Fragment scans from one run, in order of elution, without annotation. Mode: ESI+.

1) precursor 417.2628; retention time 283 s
#Product m/z	Relative intensity
207.059	49.0
211.134	52.0
227.125	59.8
245.135	53.9
357.140	53.9
361.202	52.0
374.191	50.0
399.235	96.1
400.234	100.0
417.261	76.5

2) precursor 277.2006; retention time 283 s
#Product m/z	Relative intensity
110.875	12.4
121.107	54.6
131.046	55.7
169.067	33.0
171.136	100.0
211.070	39.2
222.105	42.3
259.156	52.6
275.085	40.2
275.164	36.1

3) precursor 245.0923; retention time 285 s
#Product m/z	Relative intensity
84.993	80.7
141.875	80.7
159.053	73.7
159.116	86.0
188.064	87.7
204.007	70.2
213.151	71.9
220.049	100.0
227.164	96.5
243.233	86.0

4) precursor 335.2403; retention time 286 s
#Product m/z	Relative intensity
130.073	100.0
164.980	72.3
195.090	75.4
196.081	83.1
203.118	76.9
213.101	86.1
227.167	73.8
276.212	73.8
279.236	78.4
315.217	76.9

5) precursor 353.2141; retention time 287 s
#Product m/z	Relative intensity
125.070	78.5
158.968	76.9
195.109	72.3
221.110	83.1
227.056	75.4
259.150	80.0
293.169	78.5
294.183	100.0
337.238	95.4
351.118	76.9

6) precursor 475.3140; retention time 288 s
#Product m/z	Relative intensity
89.015	91.8
124.086	78.7
159.083	93.5
162.064	85.2
223.082	82.0
245.133	83.6
276.152	86.9
411.248	90.1
434.756	100.0
461.167	98.4

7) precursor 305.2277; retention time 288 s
#Product m/z	Relative intensity
111.875	100.0
118.946	85.7
122.079	87.5
147.114	96.4
176.128	100.0
222.868	83.9
240.053	98.2
241.235	85.7
248.011	85.7
286.183	98.2

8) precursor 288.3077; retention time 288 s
#Product m/z	Relative intensity
111.083	78.0
140.112	69.5
194.002	98.3
213.137	76.3
215.056	71.2
226.148	100.0
227.023	69.5
255.173	89.8
271.034	91.6
286.297	81.4

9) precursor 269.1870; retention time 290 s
#Product m/z	Relative intensity
104.038	28.0
111.079	20.2
127.112	20.2
154.096	20.6
190.020	19.1
219.132	20.2
223.131	100.0
224.132	26.9
239.077	24.9
267.160	84.8

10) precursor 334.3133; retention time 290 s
#Product m/z	Relative intensity
120.062	32.0
122.081	32.6
195.143	32.6
233.069	40.8
251.228	32.0
275.126	34.7
277.176	29.9
298.273	57.8
316.282	100.0
317.203	30.6

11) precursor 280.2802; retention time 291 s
#Product m/z	Relative intensity
94.061	75.0
107.088	84.4
120.082	71.9
125.097	81.3
130.080	100.0
132.078	75.0
191.990	78.1
245.196	71.9
249.234	98.5
251.093	84.4

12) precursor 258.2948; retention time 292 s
#Product m/z	Relative intensity
95.084	63.2
139.903	64.5
165.078	75.0
167.985	68.4
201.231	67.1
204.081	63.2
208.118	61.8
238.053	63.2
252.068	65.8
256.267	100.0

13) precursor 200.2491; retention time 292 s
#Product m/z	Relative intensity
76.896	64.3
98.037	78.6
110.106	71.4
138.064	100.0
140.981	87.5
155.108	82.1
158.009	69.7
158.956	80.4
182.968	69.7
184.101	89.3

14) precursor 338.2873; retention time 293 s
#Product m/z	Relative intensity
123.117	62.9
130.076	60.0
179.107	71.5
190.998	71.5
197.052	57.2
222.120	68.6
235.115	100.0
288.724	74.3
290.136	62.9
319.216	71.5

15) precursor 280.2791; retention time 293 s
#Product m/z	Relative intensity
117.098	100.0
135.045	64.7
150.027	57.3
163.115	61.8
167.143	88.2
215.182	88.2
261.153	67.6
262.125	64.7
265.091	72.0
265.185	61.8

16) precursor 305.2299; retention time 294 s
#Product m/z	Relative intensity
111.079	66.7
135.043	100.0
169.023	100.0
190.092	76.2
207.031	66.7
211.158	65.1
235.008	90.5
259.099	69.9
293.045	68.3
303.191	73.0

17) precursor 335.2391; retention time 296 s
#Product m/z	Relative intensity
111.079	66.7
204.126	78.8
244.997	63.6
279.229	100.0
288.045	84.8
289.137	63.6
307.168	84.8
315.207	68.2
318.679	72.7
320.280	77.3

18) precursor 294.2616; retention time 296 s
#Product m/z	Relative intensity
86.940	57.6
142.124	100.0
151.104	61.2
160.133	85.8
161.141	60.0
161.966	52.9
171.100	60.0
175.121	56.4
195.105	61.2
275.261	56.4

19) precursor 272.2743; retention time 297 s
#Product m/z	Relative intensity
94.011	45.1
103.940	44.3
168.078	50.0
207.885	45.9
224.238	39.4
229.097	42.6
236.172	53.3
238.118	41.0
254.247	100.0
255.250	45.9

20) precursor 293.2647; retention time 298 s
#Product m/z	Relative intensity
136.881	69.1
142.103	67.9
142.122	100.0
151.116	61.7
160.133	92.6
226.092	65.4
250.214	61.7
264.117	62.9
266.081	64.2
285.077	65.4

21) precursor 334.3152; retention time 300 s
#Product m/z	Relative intensity
211.056	29.9
250.150	32.9
286.139	31.1
311.923	33.5
316.284	100.0
318.292	29.9
319.191	33.5
324.661	31.1
326.201	37.8
332.119	40.2

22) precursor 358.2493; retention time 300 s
#Product m/z	Relative intensity
147.078	32.2
181.121	45.5
195.071	31.5
195.115	32.9
237.140	32.9
310.160	39.9
312.172	32.9
313.161	33.6
342.192	97.9
343.206	100.0

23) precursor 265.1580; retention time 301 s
#Product m/z	Relative intensity
151.045	71.4
183.081	62.8
220.108	87.2
229.199	68.6
244.993	62.8
253.020	85.7
254.110	68.6
263.079	65.7
263.131	67.1
263.161	100.0

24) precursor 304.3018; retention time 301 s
#Product m/z	Relative intensity
158.091	46.8
207.085	45.8
244.996	46.8
250.255	46.8
256.259	43.0
268.262	96.3
270.252	43.0
286.273	98.1
287.211	43.0
287.280	100.0

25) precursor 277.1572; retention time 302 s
#Product m/z	Relative intensity
91.057	83.0
111.125	55.9
131.083	67.8
133.098	83.0
187.004	84.7
194.005	67.8
201.895	89.8
239.160	100.0
249.110	61.0
259.178	66.1

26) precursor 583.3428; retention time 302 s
#Product m/z	Relative intensity
102.068	53.6
177.112	90.2
188.102	48.2
209.164	46.4
350.246	77.7
387.293	45.5
402.997	54.5
513.015	56.3
550.404	65.2
581.339	100.0

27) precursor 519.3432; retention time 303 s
#Product m/z	Relative intensity
131.049	90.6
137.060	78.2
147.032	81.3
242.155	92.2
347.181	79.7
434.931	81.3
453.122	100.0
458.351	86.0
466.138	96.9
517.309	100.0

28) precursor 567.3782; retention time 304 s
#Product m/z	Relative intensity
186.134	60.6
189.034	74.1
227.074	61.8
280.186	76.4
287.170	65.2
367.222	58.4
381.200	70.8
564.363	71.9
565.293	84.2
565.367	100.0

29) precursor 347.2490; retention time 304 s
#Product m/z	Relative intensity
127.034	26.2
200.123	26.8
214.106	36.3
253.226	33.5
261.034	27.9
267.898	26.2
287.201	44.7
288.235	30.2
303.111	26.2
345.205	100.0

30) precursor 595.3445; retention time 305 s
#Product m/z	Relative intensity
123.042	43.1
225.960	41.5
279.160	39.8
291.160	42.3
501.082	43.9
535.285	69.9
575.326	42.3
579.327	41.5
593.265	69.1
593.324	100.0

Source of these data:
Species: Homo sapiens
Mass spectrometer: maXis
Method: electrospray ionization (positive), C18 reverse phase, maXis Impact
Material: skin swab
Extract: ethanol-water (1:1)
Clinical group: healthy
Title: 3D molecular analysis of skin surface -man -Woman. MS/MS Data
